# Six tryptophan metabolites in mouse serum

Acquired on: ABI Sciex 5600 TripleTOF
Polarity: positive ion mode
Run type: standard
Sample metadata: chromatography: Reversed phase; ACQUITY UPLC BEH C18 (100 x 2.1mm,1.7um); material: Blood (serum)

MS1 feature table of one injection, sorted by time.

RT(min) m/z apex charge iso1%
3.33 395.267 1.4e2 - -
3.33 296.861 1.2e2 - -
3.33 341.095 1.1e2 - -
3.33 295.852 1.0e2 - -
3.33 301.075 9.9e1 - -
3.33 201.072 8.4e1 - -
3.33 211.058 7.8e1 - -
3.33 272.156 7.5e1 - -
3.33 327.078 6.5e1 - -
3.37 236.939 3.1e2 - -
3.37 367.271 2.7e2 - -
3.37 303.882 2.4e2 - -
3.37 294.864 2.3e2 - -
3.37 87.924 1.8e2 - -
3.37 271.117 1.7e2 - -
3.37 99.969 1.6e2 - -
3.37 115.937 1.6e2 - -
3.37 445.121 1.5e2 - -
3.37 371.316 1.4e2 - -
3.37 119.087 1.3e2 - -
3.37 374.225 1.1e2 - -
3.37 176.981 1.1e2 - -
3.37 150.929 1.1e2 - -
3.37 121.027 9.7e1 - -
3.37 410.282 9.5e1 - -
3.37 177.089 9.4e1 - -
3.37 139.987 9.0e1 - -
3.37 205.084 8.4e1 - -
3.37 123.964 7.8e1 - -
3.37 157.966 7.4e1 - -
3.37 179.105 6.3e1 - -
3.37 130.159 6.0e1 - -
3.37 137.059 4.2e1 - -
3.41 313.164 2.9e2 - -
3.41 363.078 2.3e2 - -
3.41 287.148 1.8e2 - -
3.41 138.971 1.7e2 - -
3.41 355.112 1.6e2 - -
3.41 185.924 1.6e2 - -
3.41 408.791 1.2e2 - -
3.41 369.198 1.2e2 - -
3.41 358.200 1.2e2 - -
3.41 231.159 7.7e1 - -
3.41 145.033 7.3e1 - -
3.41 107.950 6.8e1 - -
3.41 155.106 6.3e1 - -
3.41 216.128 6.0e1 - -
3.45 253.835 6.1e1 - -
3.45 101.964 5.9e1 - -
3.49 267.267 1.1e2 - -
3.49 312.835 6.7e1 - -
3.49 255.837 5.9e1 - -
3.53 241.884 1.2e2 - -
3.53 272.879 9.4e1 - -
3.53 201.075 9.1e1 - -
3.53 237.864 8.2e1 - -
3.53 174.954 7.4e1 - -
3.53 90.946 5.5e1 - -
3.57 145.929 3.1e2 - -
3.57 453.306 1.8e2 - -
3.57 275.163 1.7e2 - -
3.57 307.083 1.7e2 - -
3.57 382.786 1.5e2 - -
3.57 355.071 1.5e2 - -
3.57 160.965 1.4e2 - -
3.57 219.174 1.3e2 - -
3.57 191.105 1.2e2 - -
3.57 286.281 1.1e2 - -
3.57 239.237 1.0e2 - -
3.57 279.160 9.4e1 - -
3.57 297.082 8.8e1 - -
3.57 85.941 8.4e1 - -
3.57 95.973 7.7e1 - -
3.57 352.235 6.4e1 - -
3.57 109.101 5.9e1 - -
3.57 68.982 5.6e1 - -
3.57 241.253 5.3e1 - -
3.57 61.029 4.4e1 - -
3.61 194.118 7.9e2 - -
3.61 247.892 8.2e1 - -
3.61 262.857 7.3e1 - -
3.61 181.925 5.1e1 - -
3.64 234.098 2.4e2 - -
3.64 83.060 4.6e1 - -
3.68 178.123 2.2e2 - -
3.68 489.307 1.9e2 - -
3.68 216.129 7.3e1 - -
3.68 505.333 6.3e1 - -
3.68 136.927 5.4e1 - -
3.72 392.290 3.2e2 - -
3.72 274.171 2.0e2 - -
3.72 183.065 1.6e2 - -
3.72 235.169 1.6e2 - -
3.72 101.059 1.3e2 - -
3.72 221.155 1.0e2 - -
3.72 226.952 1.0e2 - -
3.72 214.914 9.1e1 - -
3.72 158.003 8.6e1 - -
3.72 233.077 8.1e1 - -
3.72 315.140 6.6e1 - -
